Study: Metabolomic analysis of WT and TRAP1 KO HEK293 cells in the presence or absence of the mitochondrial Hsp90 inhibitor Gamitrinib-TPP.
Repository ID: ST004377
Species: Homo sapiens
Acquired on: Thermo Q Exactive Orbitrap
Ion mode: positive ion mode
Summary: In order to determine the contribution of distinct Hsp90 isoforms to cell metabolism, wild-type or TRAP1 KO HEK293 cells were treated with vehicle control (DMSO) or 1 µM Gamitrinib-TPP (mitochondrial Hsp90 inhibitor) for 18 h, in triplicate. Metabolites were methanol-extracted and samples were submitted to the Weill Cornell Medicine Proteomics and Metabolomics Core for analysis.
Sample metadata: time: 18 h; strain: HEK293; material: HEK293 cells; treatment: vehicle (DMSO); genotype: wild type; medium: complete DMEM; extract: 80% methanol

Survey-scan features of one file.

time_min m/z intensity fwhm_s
11.64 206.055 4.7e6 34
11.64 399.144 2.4e6 20
11.64 222.029 8.6e5 27
11.64 561.197 5.7e5 14
11.64 353.108 5.5e5 19
11.66 148.060 2.9e8 14
11.66 130.050 4.1e7 14
11.66 149.064 1.7e7 14
11.66 171.076 3.8e6 14
11.66 102.055 3.5e6 5
11.66 84.044 3.0e6 12
11.66 114.091 2.1e6 450
11.66 212.095 2.1e6 21
11.66 131.034 5.4e5 11
11.66 168.033 3.7e5 13
11.67 262.050 1.3e7 26
11.67 288.074 1.2e7 15
11.67 435.128 2.9e6 11
11.67 184.067 1.9e6 13
11.67 126.022 6.6e5 18
11.67 95.060 2.9e5 194
11.67 74.096 2.8e5 624
11.69 131.053 1.9e6 9
11.69 493.123 1.2e6 17
11.69 340.028 7.6e5 19
11.69 270.064 6.7e5 14
11.71 310.056 1.3e6 15
11.73 102.055 3.0e6 12
11.73 124.087 7.5e5 365
11.73 515.105 3.5e5 15
11.73 332.038 2.9e5 14
11.75 192.024 4.1e5 19
11.79 231.098 4.6e5 16
11.79 284.032 3.0e5 24
11.81 162.076 1.9e6 14
11.85 285.119 3.6e5 15
11.87 105.042 5.7e5 18
11.89 134.045 6.5e6 13
11.91 178.009 5.0e5 13
11.95 309.165 1.1e6 17
